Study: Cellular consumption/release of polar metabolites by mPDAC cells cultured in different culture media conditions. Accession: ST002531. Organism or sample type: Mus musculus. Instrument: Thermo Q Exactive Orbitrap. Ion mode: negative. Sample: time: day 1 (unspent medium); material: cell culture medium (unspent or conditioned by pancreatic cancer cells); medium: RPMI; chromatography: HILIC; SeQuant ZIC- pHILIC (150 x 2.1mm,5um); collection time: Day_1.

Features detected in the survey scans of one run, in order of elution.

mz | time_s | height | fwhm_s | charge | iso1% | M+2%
78.919 | 426 | 2.9e4 | 21 | - | - | -
159.616 | 426 | 2.5e4 | 61 | - | - | -
133.048 | 427 | 1.6e5 | 16 | - | - | -
303.999 | 427 | 1.3e5 | 30 | - | - | -
133.046 | 427 | 7.5e4 | 12 | - | - | -
134.050 | 427 | 6.8e4 | 25 | - | - | -
190.011 | 427 | 3.1e4 | 14 | - | - | -
350.358 | 427 | 2.3e4 | 26 | - | - | -
85.222 | 427 | 1.9e4 | 19 | - | - | -
341.068 | 427 | 1.9e4 | 10 | - | - | -
138.020 | 427 | 1.8e4 | 11 | - | - | -
116.073 | 429 | 3.7e4 | 7 | - | - | -
131.011 | 429 | 3.3e4 | 26 | - | - | -
366.987 | 429 | 2.7e4 | 20 | - | - | -
261.093 | 429 | 2.6e4 | 11 | - | - | -
523.375 | 429 | 2.6e4 | 17 | - | - | -
142.918 | 429 | 1.8e4 | 39 | - | - | -
143.917 | 430 | 7.4e4 | 46 | - | - | -
196.912 | 430 | 4.2e4 | 29 | - | - | -
261.068 | 430 | 3.3e4 | 13 | - | - | -
423.935 | 430 | 2.8e4 | 12 | - | - | -
469.732 | 430 | 2.5e4 | 32 | - | - | -
250.850 | 430 | 2.2e4 | 30 | - | - | -
156.067 | 430 | 2.2e4 | 77 | - | - | -
294.402 | 430 | 2.1e4 | 31 | - | - | -
116.000 | 430 | 1.8e4 | 8 | - | - | -
224.025 | 431 | 9.4e4 | 26 | - | - | -
279.062 | 431 | 5.4e4 | 13 | - | - | -
93.008 | 431 | 3.8e4 | 7 | - | - | -
227.094 | 431 | 2.1e4 | 23 | - | - | -
271.418 | 431 | 2.1e4 | 8 | - | - | -
586.764 | 431 | 2.1e4 | 34 | - | - | -
114.578 | 431 | 2.0e4 | 14 | - | - | -
267.113 | 432 | 1.8e5 | 17 | - | - | -
116.072 | 432 | 6.6e4 | 12 | - | - | -
284.079 | 432 | 6.4e4 | 16 | - | - | -
232.979 | 432 | 6.2e4 | 25 | - | - | -
159.560 | 432 | 5.1e4 | 6 | - | - | -
123.298 | 432 | 5.0e4 | 23 | - | - | -
131.046 | 432 | 3.5e4 | 14 | - | - | -
134.060 | 432 | 3.0e4 | 12 | - | - | -
662.403 | 432 | 2.5e4 | 35 | - | - | -
98.828 | 432 | 2.2e4 | 13 | - | - | -
115.992 | 432 | 2.2e4 | 8 | - | - | -
136.086 | 432 | 2.1e4 | 13 | - | - | -
74.228 | 432 | 2.0e4 | 17 | - | - | -
506.352 | 432 | 1.9e4 | 40 | - | - | -
411.497 | 432 | 1.9e4 | 20 | - | - | -
115.953 | 432 | 1.9e4 | 11 | - | - | -
98.799 | 432 | 1.9e4 | 10 | - | - | -
287.175 | 432 | 1.8e4 | 67 | - | - | -
384.998 | 433 | 1.5e5 | 32 | - | - | -
201.115 | 433 | 1.2e5 | 12 | - | - | -
196.905 | 433 | 9.9e4 | 79 | - | - | -
129.033 | 433 | 8.8e4 | 23 | - | - | -
229.042 | 433 | 8.1e4 | 25 | - | - | -
133.060 | 433 | 6.8e4 | 8 | - | - | -
79.031 | 433 | 6.2e4 | 23 | - | - | -
155.035 | 433 | 6.0e4 | 18 | - | - | -
306.016 | 433 | 5.5e4 | 29 | - | - | -
121.005 | 433 | 3.6e4 | 8 | - | - | -
289.095 | 433 | 3.4e4 | 14 | - | - | -
212.019 | 433 | 3.1e4 | 17 | - | - | -
118.817 | 433 | 2.9e4 | 18 | - | - | -
137.025 | 433 | 2.9e4 | 25 | - | - | -
335.082 | 433 | 2.6e4 | 8 | - | - | -
133.042 | 433 | 2.3e4 | 12 | - | - | -
100.005 | 433 | 2.0e4 | 57 | - | - | -
384.523 | 433 | 2.0e4 | 65 | - | - | -
128.040 | 434 | 1.8e5 | 24 | - | - | -
150.018 | 434 | 7.7e4 | 23 | - | - | -
228.971 | 434 | 6.1e4 | 36 | - | - | -
452.093 | 434 | 4.0e4 | 10 | - | - | -
381.977 | 434 | 2.7e4 | 29 | - | - | -
668.672 | 434 | 2.7e4 | 13 | - | - | -
138.371 | 434 | 2.4e4 | 27 | - | - | -
753.673 | 434 | 2.4e4 | 13 | - | - | -
523.383 | 434 | 2.3e4 | 10 | - | - | -
341.017 | 434 | 2.2e4 | 10 | - | - | -
218.006 | 434 | 2.2e4 | 16 | - | - | -
118.967 | 434 | 2.1e4 | 16 | - | - | -
261.058 | 434 | 2.1e4 | 14 | - | - | -
85.211 | 434 | 2.1e4 | 25 | - | - | -
462.976 | 434 | 1.9e4 | 10 | - | - | -
407.170 | 434 | 1.9e4 | 5 | - | - | -
115.982 | 434 | 1.9e4 | 14 | - | - | -
386.994 | 434 | 1.8e4 | 11 | - | - | -
261.050 | 434 | 1.8e4 | 5 | - | - | -
196.024 | 436 | 6.1e4 | 19 | - | - | -
256.088 | 436 | 5.9e4 | 25 | - | - | -
91.001 | 436 | 5.0e4 | 11 | - | - | -
365.138 | 436 | 4.9e4 | 17 | - | - | -
133.068 | 436 | 3.4e4 | 24 | - | - | -
230.968 | 436 | 2.1e4 | 37 | - | - | -
168.752 | 436 | 2.0e4 | 48 | - | - | -
98.822 | 436 | 1.9e4 | 10 | - | - | -
379.981 | 437 | 2.0e5 | 32 | - | - | -
159.558 | 437 | 4.4e4 | 29 | - | - | -
128.023 | 437 | 4.1e4 | 7 | - | - | -
279.130 | 437 | 3.9e4 | 16 | - | - | -
